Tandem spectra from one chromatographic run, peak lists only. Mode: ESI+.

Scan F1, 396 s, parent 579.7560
496.278 [6.3], 473.207 [4.0], 397.208 [13.0], 326.201 [4.0], 312.155 [11.6], 284.124 [20.4], 266.158 [4.2], 239.139 [17.6], 235.152 [5.4], 230.155 [6.1], 229.154 [22.3], 229.115 [3.9], 221.139 [5.9], 215.134 [3.9], 214.117 [26.0], 211.142 [4.0], 201.123 [13.4], 199.092 [5.0], 191.125 [9.4], 187.125 [14.3], 187.106 [7.2], 186.122 [100.0], 177.111 [34.6], 173.117 [5.1], 169.097 [19.0], 155.119 [4.6], 155.081 [4.9], 151.086 [4.0], 141.103 [12.1], 136.076 [4.4], 133.085 [48.8], 131.087 [4.0], 129.093 [6.0], 127.084 [4.6], 124.079 [5.5], 101.058 [3.9]

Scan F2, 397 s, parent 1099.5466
871.445 [2.9], 870.441 [6.2], 869.340 [1.3], 741.268 [1.5], 661.307 [1.4], 660.303 [4.5], 612.222 [1.8], 609.341 [1.4], 596.330 [5.8], 595.326 [29.0], 594.324 [100.0], 583.318 [1.6], 577.302 [2.7], 507.231 [2.6], 506.228 [8.2], 501.190 [1.7], 441.254 [1.6], 440.249 [5.3], 369.142 [1.4], 367.222 [2.0], 366.221 [16.8], 365.216 [70.5], 360.164 [2.7], 359.160 [10.7], 357.211 [1.6], 344.185 [1.5], 339.225 [1.8], 338.225 [7.6], 337.222 [37.6], 252.133 [4.5], 245.114 [2.1], 231.118 [2.0], 230.113 [17.4], 229.154 [3.6], 183.148 [7.0], 155.081 [2.5]

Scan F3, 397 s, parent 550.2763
506.229 [5.0], 399.207 [4.5], 369.137 [4.8], 366.224 [5.8], 365.217 [29.0], 360.158 [5.1], 359.160 [36.5], 355.124 [3.3], 338.226 [11.6], 337.222 [54.1], 337.175 [3.3], 258.105 [4.7], 253.137 [5.1], 252.133 [21.4], 245.124 [6.2], 244.129 [4.1], 244.093 [9.1], 241.079 [5.0], 240.171 [10.0], 234.111 [4.1], 231.116 [17.0], 230.156 [5.0], 230.113 [100.0], 229.153 [29.1], 224.132 [3.5], 217.130 [7.3], 213.085 [21.1], 211.141 [3.8], 184.151 [5.7], 183.148 [36.4], 177.111 [12.2], 155.080 [19.8], 136.077 [7.0], 133.085 [23.2], 133.060 [9.9], 101.071 [4.1]

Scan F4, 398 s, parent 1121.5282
1121.531 [100.0], 1106.509 [3.0], 1105.502 [4.8], 1104.505 [9.7], 926.490 [2.9], 923.432 [1.8], 872.448 [2.6], 871.442 [2.3], 827.435 [3.3], 781.459 [2.6], 596.332 [6.8], 595.328 [20.8], 594.322 [29.9], 584.330 [2.5], 583.326 [6.1], 527.275 [2.0], 472.240 [2.1], 455.268 [1.9], 440.246 [2.7], 397.207 [1.9], 383.226 [2.5], 367.222 [3.0], 366.220 [9.8], 365.218 [18.8], 359.166 [2.8], 344.180 [3.6], 338.224 [4.2], 337.223 [9.9], 326.208 [2.5], 245.112 [5.3], 244.124 [3.0], 231.116 [3.0], 230.113 [8.2], 229.154 [4.4], 215.137 [2.0], 183.148 [2.4]

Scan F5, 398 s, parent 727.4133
583.322 [5.0], 499.256 [4.4], 487.290 [3.7], 439.292 [9.8], 387.186 [3.9], 386.181 [17.2], 344.182 [6.2], 324.186 [3.9], 290.129 [7.9], 289.127 [58.3], 283.165 [3.9], 263.137 [8.1], 262.137 [9.1], 261.132 [58.2], 245.117 [16.0], 244.129 [12.2], 243.134 [3.8], 230.158 [9.5], 230.115 [4.8], 229.154 [100.0], 227.109 [4.9], 221.138 [4.3], 217.131 [4.1], 215.138 [5.0], 211.143 [12.4], 199.098 [4.2], 191.128 [5.0], 187.108 [4.4], 186.124 [4.3], 183.147 [14.8], 177.112 [14.3], 147.101 [7.3], 133.085 [18.1], 120.080 [5.6], 116.071 [4.3], 103.075 [7.2]

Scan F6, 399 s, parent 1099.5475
871.439 [3.1], 870.443 [5.2], 869.329 [6.4], 741.272 [5.5], 670.344 [3.1], 660.301 [4.8], 613.230 [2.4], 612.227 [5.9], 596.327 [4.5], 595.326 [39.5], 594.324 [100.0], 594.221 [2.4], 577.293 [3.5], 507.230 [3.5], 506.225 [8.8], 501.193 [5.6], 440.250 [6.2], 367.224 [3.4], 366.219 [19.6], 365.218 [76.9], 360.167 [3.1], 359.160 [12.4], 357.210 [2.6], 344.180 [4.9], 339.202 [2.9], 338.223 [6.9], 337.223 [49.1], 326.201 [2.4], 252.129 [5.2], 245.117 [4.7], 244.126 [3.8], 230.114 [20.2], 229.152 [7.7], 211.142 [2.3], 183.151 [4.5], 155.081 [2.5]

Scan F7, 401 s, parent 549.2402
501.191 [7.0], 369.141 [23.5], 356.119 [7.2], 355.126 [8.9], 354.139 [6.5], 351.129 [7.1], 337.220 [8.7], 303.102 [8.4], 265.166 [6.7], 258.106 [8.2], 244.091 [26.5], 241.082 [24.2], 235.149 [6.9], 231.122 [10.0], 230.161 [13.0], 230.113 [24.8], 229.153 [100.0], 221.138 [8.2], 213.086 [20.0], 209.089 [7.2], 197.131 [7.6], 191.126 [15.2], 183.150 [13.7], 177.112 [49.1], 175.094 [7.1], 173.116 [11.2], 171.074 [6.9], 155.079 [7.0], 151.091 [9.2], 147.098 [14.0], 134.088 [7.3], 133.085 [73.8], 131.090 [10.2], 131.072 [9.7], 117.090 [6.6], 102.055 [11.7]

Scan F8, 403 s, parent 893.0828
891.460 [5.8], 838.449 [5.9], 728.390 [7.1], 653.359 [6.1], 609.340 [7.5], 594.319 [6.8], 583.322 [7.9], 495.179 [9.1], 384.235 [14.0], 383.225 [22.5], 366.151 [7.0], 365.220 [7.0], 360.191 [11.3], 344.182 [21.9], 337.225 [5.7], 326.207 [7.4], 293.103 [7.0], 292.101 [39.6], 275.095 [8.4], 274.091 [100.0], 263.139 [8.8], 256.081 [8.2], 245.120 [9.3], 244.127 [13.5], 231.117 [6.8], 230.113 [62.9], 229.155 [16.6], 227.100 [7.2], 217.114 [5.6], 204.085 [33.8], 191.127 [6.0], 186.075 [9.9], 179.034 [6.4], 177.109 [9.2], 167.034 [11.3], 133.086 [8.4]

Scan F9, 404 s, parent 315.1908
281.126 [1.4], 273.139 [4.6], 269.128 [1.7], 230.103 [1.3], 224.130 [1.5], 223.180 [3.0], 214.179 [3.6], 201.171 [1.9], 200.161 [1.6], 188.071 [1.4], 180.087 [1.4], 178.058 [2.1], 159.118 [1.2], 156.133 [1.4], 156.101 [5.1], 154.155 [1.7], 154.033 [1.4], 153.042 [17.1], 152.056 [100.0], 149.029 [1.2], 144.041 [1.5], 140.106 [1.8], 137.046 [1.2], 135.030 [12.0], 133.097 [1.6], 132.110 [1.4], 132.081 [2.7], 128.106 [2.7], 128.043 [1.8], 127.103 [1.3], 116.069 [2.0], 110.034 [5.2], 109.051 [2.0], 107.051 [1.4], 106.050 [2.3], 97.030 [7.6]

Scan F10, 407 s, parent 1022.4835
1022.486 [100.0], 926.511 [7.3], 925.507 [22.9], 924.507 [34.2], 906.495 [4.5], 827.439 [4.3], 825.430 [8.2], 793.411 [6.3], 725.386 [3.8], 724.386 [12.1], 673.356 [4.7], 640.296 [4.2], 625.323 [5.8], 596.349 [6.5], 595.343 [28.5], 583.326 [5.8], 567.350 [5.6], 542.324 [5.0], 527.206 [3.8], 497.283 [11.9], 496.277 [40.1], 468.279 [11.9], 428.142 [4.2], 398.214 [4.3], 397.205 [21.5], 384.193 [7.5], 383.189 [20.0], 369.210 [5.6], 344.181 [5.0], 326.205 [4.2], 284.124 [12.5], 245.114 [9.5], 244.130 [4.8], 230.113 [3.8], 197.126 [5.7], 169.132 [4.0]

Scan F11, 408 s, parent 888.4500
660.302 [1.3], 627.343 [1.5], 530.296 [1.1], 507.234 [1.8], 506.227 [6.5], 399.197 [1.3], 385.231 [4.0], 384.231 [20.3], 383.228 [100.0], 365.217 [3.1], 360.163 [5.0], 359.159 [27.6], 344.181 [3.2], 337.225 [4.6], 331.160 [1.3], 287.176 [2.3], 286.175 [18.4], 274.089 [3.5], 270.145 [2.1], 252.135 [3.4], 245.122 [1.4], 244.129 [1.1], 230.157 [6.7], 230.115 [2.4], 229.154 [58.0], 227.100 [1.3], 217.133 [1.6], 183.148 [1.7], 177.110 [1.6], 155.080 [6.4], 133.085 [2.3], 127.086 [1.1]

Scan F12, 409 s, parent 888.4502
627.346 [1.3], 530.299 [1.4], 507.237 [2.1], 506.226 [6.0], 399.206 [1.3], 385.231 [2.3], 384.230 [19.6], 383.228 [100.0], 365.217 [3.1], 361.166 [1.0], 360.163 [5.6], 359.159 [25.1], 344.180 [4.9], 338.225 [1.1], 337.224 [4.9], 287.179 [3.0], 286.176 [19.7], 274.091 [2.3], 270.145 [2.5], 252.135 [2.7], 245.128 [1.4], 244.129 [1.2], 231.162 [1.0], 230.156 [6.0], 230.116 [1.7], 229.154 [59.4], 227.103 [2.1], 211.145 [1.0], 183.148 [2.2], 155.082 [6.2]

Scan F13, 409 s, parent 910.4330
910.434 [100.0], 799.349 [1.5], 798.350 [4.2], 797.347 [8.7], 650.330 [0.9], 649.333 [2.0], 583.320 [1.2], 478.093 [0.9], 454.233 [0.7], 428.208 [1.2], 405.209 [1.9], 385.236 [1.4], 384.231 [6.1], 383.230 [7.4], 360.163 [0.8], 359.163 [1.1], 344.175 [1.6], 337.218 [1.1], 287.172 [1.5], 286.174 [1.4], 285.122 [1.2], 245.110 [1.8], 244.130 [2.9], 230.156 [1.2], 230.112 [1.9], 229.154 [6.8], 227.102 [1.3], 215.138 [1.5], 211.145 [0.8], 205.147 [0.7], 199.108 [0.9], 183.149 [1.3], 177.112 [1.6], 170.059 [0.7], 155.082 [1.0], 133.084 [1.9]

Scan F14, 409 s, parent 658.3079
414.204 [1.8], 392.181 [1.0], 326.204 [1.2], 303.178 [2.0], 268.136 [5.3], 267.132 [29.9], 247.126 [1.0], 246.115 [11.6], 245.112 [100.0], 244.127 [2.1], 239.138 [2.9], 235.150 [1.3], 229.154 [2.6], 227.103 [1.6], 221.140 [1.6], 217.129 [1.0], 215.138 [1.9], 211.147 [1.2], 199.103 [1.6], 191.126 [1.5], 183.148 [1.2], 177.111 [4.7], 173.117 [1.5], 173.094 [1.3], 147.100 [1.9], 133.085 [8.3], 129.090 [1.8]

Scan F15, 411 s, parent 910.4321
910.435 [100.0], 908.438 [3.3], 798.354 [6.0], 797.357 [9.6], 649.332 [2.4], 638.347 [1.7], 583.327 [3.2], 525.226 [1.9], 478.095 [2.8], 455.278 [1.8], 441.252 [1.7], 428.216 [2.7], 384.235 [4.6], 383.225 [6.9], 360.168 [2.2], 344.182 [5.5], 342.178 [3.1], 326.207 [1.9], 287.140 [1.7], 286.175 [2.2], 245.118 [4.3], 244.129 [9.6], 230.116 [3.3], 229.153 [10.0], 227.105 [2.2], 221.132 [1.9], 215.135 [2.8], 212.101 [1.8], 211.141 [2.9], 197.125 [1.8], 183.149 [4.2], 177.113 [4.0], 170.053 [2.0], 155.080 [2.2], 147.077 [2.2], 133.085 [3.6]

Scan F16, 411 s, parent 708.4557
706.339 [9.5], 705.339 [10.3], 326.204 [8.3], 283.171 [9.6], 245.113 [18.5], 244.129 [26.5], 239.146 [14.7], 236.140 [11.8], 235.154 [18.5], 230.113 [8.5], 229.154 [14.1], 221.139 [23.8], 215.131 [8.0], 211.143 [8.6], 206.133 [8.7], 205.141 [7.9], 202.117 [8.8], 199.095 [14.0], 197.127 [8.9], 195.112 [8.5], 191.127 [42.5], 188.102 [8.1], 184.122 [9.4], 180.107 [11.4], 178.114 [9.3], 177.112 [90.4], 175.112 [17.6], 173.100 [19.3], 153.102 [11.9], 147.100 [29.0], 146.093 [11.1], 134.089 [8.4], 133.086 [100.0], 131.088 [13.8], 129.092 [11.1], 124.079 [8.2]

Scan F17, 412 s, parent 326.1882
326.193 [2.3], 324.191 [85.1], 278.185 [4.9], 266.186 [2.0], 245.132 [4.2], 244.128 [47.7], 240.132 [2.3], 227.101 [15.9], 225.127 [2.2], 212.101 [3.0], 211.146 [2.0], 208.111 [9.1], 207.112 [49.5], 198.129 [2.5], 197.128 [9.6], 184.132 [11.3], 184.100 [3.7], 181.131 [5.2], 180.121 [15.1], 179.117 [100.0], 178.072 [9.9], 169.133 [16.1], 167.117 [4.9], 167.078 [2.0], 165.105 [2.6], 165.066 [7.4], 156.136 [2.1], 152.092 [2.1], 151.119 [7.5], 151.085 [3.5], 150.078 [4.6], 147.075 [16.3], 137.067 [6.8], 130.051 [4.5], 116.071 [16.7], 115.088 [2.4]

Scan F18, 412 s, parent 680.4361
454.255 [6.7], 355.186 [14.5], 353.226 [7.8], 329.181 [3.9], 327.191 [5.7], 279.181 [3.9], 253.156 [4.0], 244.130 [5.7], 239.143 [4.3], 235.153 [8.4], 231.114 [6.9], 230.113 [100.0], 229.151 [9.0], 221.137 [8.9], 213.088 [4.8], 199.096 [4.2], 197.126 [3.8], 191.127 [11.3], 187.114 [4.1], 182.122 [4.2], 180.105 [3.8], 177.111 [36.5], 175.115 [6.9], 175.098 [4.0], 173.117 [4.2], 173.099 [3.8], 168.107 [4.5], 153.101 [5.5], 147.102 [10.7], 146.093 [5.9], 133.085 [41.1], 131.087 [5.7], 131.070 [4.1], 129.092 [4.9], 124.082 [3.9], 102.067 [4.5]

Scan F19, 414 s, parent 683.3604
681.299 [1.2], 454.252 [2.3], 356.184 [2.5], 355.184 [12.3], 329.180 [2.4], 327.190 [3.6], 244.126 [1.4], 235.152 [1.2], 231.115 [10.2], 230.112 [100.0], 229.152 [2.0], 214.104 [1.5], 213.086 [8.6], 212.104 [1.0], 199.094 [1.1], 197.125 [1.3], 191.127 [1.4], 177.110 [5.2], 173.118 [1.4], 134.087 [1.2], 133.086 [7.1], 133.061 [3.4], 129.092 [1.5]

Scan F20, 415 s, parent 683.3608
454.254 [1.3], 356.189 [1.3], 355.185 [11.2], 329.181 [1.8], 327.190 [3.4], 244.127 [2.0], 242.099 [1.3], 232.117 [1.1], 231.116 [10.6], 230.112 [100.0], 229.152 [1.5], 214.105 [2.3], 213.086 [10.1], 177.112 [1.8], 133.085 [2.7], 133.061 [2.7]

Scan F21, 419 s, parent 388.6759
383.194 [6.3], 373.270 [5.1], 366.165 [5.9], 365.183 [4.0], 355.261 [35.7], 340.145 [9.8], 337.249 [8.9], 305.116 [3.1], 294.143 [2.8], 277.155 [3.6], 276.135 [3.0], 233.128 [5.5], 229.112 [3.4], 226.126 [4.6], 225.124 [26.7], 223.146 [3.1], 213.165 [3.4], 204.105 [5.1], 203.101 [90.8], 199.146 [4.3], 198.132 [7.3], 197.128 [100.0], 188.141 [7.2], 188.071 [14.3], 187.071 [9.9], 185.092 [8.3], 174.125 [4.0], 173.134 [4.0], 159.117 [7.5], 159.077 [19.7], 149.136 [3.6], 141.066 [4.3], 137.081 [4.4], 136.075 [50.0], 130.061 [2.9], 106.050 [4.2]

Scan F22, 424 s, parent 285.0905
257.179 [2.3], 247.160 [1.9], 239.086 [11.5], 237.104 [2.3], 226.120 [3.2], 224.088 [2.3], 223.101 [1.9], 198.112 [2.3], 197.043 [2.4], 192.119 [1.9], 187.112 [2.5], 185.068 [4.7], 183.019 [15.3], 179.080 [3.2], 173.999 [7.9], 173.012 [5.8], 172.006 [100.0], 171.021 [2.0], 170.056 [2.4], 169.102 [2.1], 169.068 [2.9], 163.148 [1.9], 155.114 [1.9], 154.163 [2.2], 153.994 [10.0], 151.080 [4.7], 149.129 [1.9], 139.053 [3.8], 132.085 [2.7], 131.047 [2.4], 129.997 [9.1], 120.081 [2.3], 111.988 [1.8], 106.071 [2.0], 106.015 [2.5], 98.100 [2.1]

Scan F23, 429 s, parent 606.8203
594.326 [9.9], 583.322 [5.1], 581.349 [4.1], 472.244 [4.7], 399.201 [12.6], 375.193 [6.0], 365.217 [26.3], 344.180 [7.3], 338.223 [4.7], 337.221 [40.4], 280.143 [11.8], 252.135 [15.2], 245.129 [9.5], 244.127 [4.2], 240.172 [7.7], 235.156 [4.2], 231.117 [10.9], 230.112 [100.0], 229.152 [6.8], 227.099 [7.4], 217.131 [8.7], 215.139 [4.5], 213.085 [11.6], 199.102 [4.4], 191.128 [7.0], 183.148 [13.7], 177.111 [20.9], 173.116 [6.3], 155.082 [8.5], 147.101 [7.2], 146.094 [4.3], 136.075 [26.6], 133.085 [25.8], 120.083 [4.6], 103.075 [4.5], 101.061 [4.0]

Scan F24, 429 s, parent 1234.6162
1234.618 [100.0], 1219.607 [3.5], 1218.607 [4.2], 1217.591 [5.5], 1022.495 [2.8], 1020.532 [2.6], 926.499 [3.2], 852.486 [3.3], 839.449 [3.5], 838.451 [5.7], 827.429 [4.2], 620.319 [2.5], 611.334 [2.7], 610.333 [6.5], 609.340 [5.2], 596.336 [7.9], 595.322 [15.8], 594.324 [32.6], 583.321 [5.9], 498.301 [2.8], 440.252 [3.9], 376.197 [2.8], 366.217 [5.5], 365.214 [8.2], 344.184 [3.3], 337.220 [2.9], 326.203 [3.9], 312.192 [2.7], 302.169 [3.4], 246.121 [3.3], 245.111 [6.4], 244.128 [6.4], 231.112 [2.7], 230.115 [4.3], 229.156 [6.1], 215.131 [2.9]

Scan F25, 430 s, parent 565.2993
563.380 [2.4], 560.286 [4.2], 559.290 [9.4], 554.338 [2.5], 553.328 [2.4], 469.248 [7.5], 468.244 [25.2], 447.207 [3.7], 446.203 [16.0], 440.253 [3.7], 356.216 [3.3], 339.202 [14.7], 329.182 [3.0], 318.143 [8.1], 244.131 [3.0], 243.136 [7.1], 231.116 [11.4], 230.113 [100.0], 229.155 [3.4], 227.122 [5.7], 226.118 [38.1], 222.095 [4.5], 221.092 [34.3], 215.139 [2.5], 213.087 [13.9], 198.123 [6.4], 197.128 [3.0], 194.100 [8.5], 193.097 [76.1], 191.126 [4.1], 177.111 [6.8], 175.086 [3.4], 147.099 [2.7], 133.084 [8.2], 133.060 [6.0], 115.086 [3.0]

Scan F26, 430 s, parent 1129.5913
902.492 [5.5], 901.489 [18.7], 900.488 [40.7], 803.417 [5.7], 802.414 [23.1], 801.416 [60.9], 690.332 [9.8], 689.334 [33.1], 688.329 [100.0], 680.398 [4.3], 583.325 [6.4], 581.334 [5.5], 560.289 [13.7], 559.286 [44.0], 531.293 [4.3], 469.251 [5.1], 468.241 [15.6], 455.285 [4.2], 447.205 [10.9], 446.205 [28.5], 442.270 [2.8], 373.170 [2.9], 356.218 [5.6], 344.181 [7.0], 339.200 [6.8], 335.167 [2.9], 329.185 [9.1], 318.148 [4.3], 245.116 [6.8], 244.131 [3.7], 230.113 [24.0], 226.117 [16.2], 222.092 [4.9], 221.091 [17.7], 212.104 [2.6], 193.097 [3.3]

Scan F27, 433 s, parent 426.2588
424.213 [4.5], 363.226 [2.9], 328.120 [3.8], 325.127 [3.2], 309.178 [3.4], 281.094 [2.7], 280.142 [10.3], 269.102 [2.9], 268.098 [3.2], 244.120 [3.1], 242.145 [2.9], 229.152 [2.8], 228.086 [3.1], 227.081 [14.7], 223.143 [6.3], 219.157 [3.3], 216.142 [12.5], 215.139 [100.0], 213.067 [6.0], 208.095 [3.2], 203.104 [4.0], 199.086 [7.8], 197.130 [2.9], 189.082 [2.6], 186.089 [3.5], 185.072 [6.2], 184.133 [7.3], 170.096 [3.4], 170.060 [4.2], 169.131 [4.2], 151.048 [2.7], 145.103 [2.8], 133.065 [6.7], 131.076 [2.9], 126.053 [3.1], 120.080 [5.6]

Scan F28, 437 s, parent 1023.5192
1023.518 [100.0], 911.445 [2.1], 910.431 [3.7], 828.426 [1.2], 827.432 [2.6], 649.340 [2.3], 629.342 [1.3], 628.347 [2.6], 627.355 [1.1], 620.317 [1.3], 584.299 [1.1], 583.323 [3.3], 583.284 [0.9], 472.244 [1.6], 440.242 [1.1], 428.210 [1.3], 405.207 [2.6], 384.233 [6.1], 383.227 [7.0], 373.165 [1.7], 360.188 [0.9], 345.189 [0.9], 344.179 [1.5], 342.193 [1.1], 286.179 [0.9], 284.158 [0.9], 245.115 [4.3], 244.130 [2.1], 230.160 [1.3], 229.151 [5.0], 217.134 [1.4], 211.144 [1.7], 183.146 [1.0], 177.112 [1.3], 155.081 [1.0], 133.083 [1.1]

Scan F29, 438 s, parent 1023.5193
1023.517 [100.0], 910.433 [4.4], 828.420 [3.0], 827.435 [7.2], 682.390 [1.8], 680.332 [1.6], 584.305 [1.7], 583.329 [5.9], 581.250 [1.9], 472.296 [2.7], 472.248 [2.3], 469.195 [1.7], 441.267 [1.8], 405.215 [2.8], 397.203 [3.0], 385.234 [1.9], 384.233 [4.4], 383.228 [9.6], 376.190 [2.3], 373.173 [3.3], 344.180 [5.2], 337.219 [2.0], 326.207 [2.4], 287.175 [2.3], 286.175 [2.3], 275.096 [1.6], 274.089 [2.2], 263.138 [1.7], 245.115 [7.6], 244.127 [3.9], 230.115 [2.5], 229.153 [8.6], 217.125 [1.7], 215.135 [1.7], 211.140 [3.3], 177.116 [1.9]

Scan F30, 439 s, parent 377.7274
375.221 [2.8], 358.278 [3.8], 357.277 [13.0], 357.121 [7.5], 329.129 [7.2], 317.220 [2.8], 316.209 [16.9], 315.206 [77.0], 311.116 [5.7], 309.086 [3.7], 289.217 [3.1], 288.212 [19.6], 287.209 [100.0], 285.193 [4.4], 281.088 [3.7], 275.198 [5.9], 263.083 [3.7], 247.172 [5.3], 245.132 [6.4], 244.129 [33.0], 227.102 [15.9], 197.124 [3.5], 189.147 [8.8], 189.074 [2.7], 188.142 [55.7], 175.128 [10.0], 174.127 [63.8], 171.062 [5.9], 170.061 [4.4], 169.133 [10.1], 149.134 [4.5], 147.076 [17.7], 130.051 [6.6], 120.082 [6.3], 115.084 [3.4], 107.087 [2.7]

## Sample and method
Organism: Staphylococcus aureus
Acquired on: maXis
Preparation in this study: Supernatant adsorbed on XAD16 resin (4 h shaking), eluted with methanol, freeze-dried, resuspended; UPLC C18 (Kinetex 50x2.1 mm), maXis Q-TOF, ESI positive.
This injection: setting: anaerobic culture; treatment: monoculture; method: C18 reversed phase, ESI positive, maXis Q-TOF; medium: BHI liquid medium; strain: JE2; material: culture supernatant XAD16 extract
Dataset: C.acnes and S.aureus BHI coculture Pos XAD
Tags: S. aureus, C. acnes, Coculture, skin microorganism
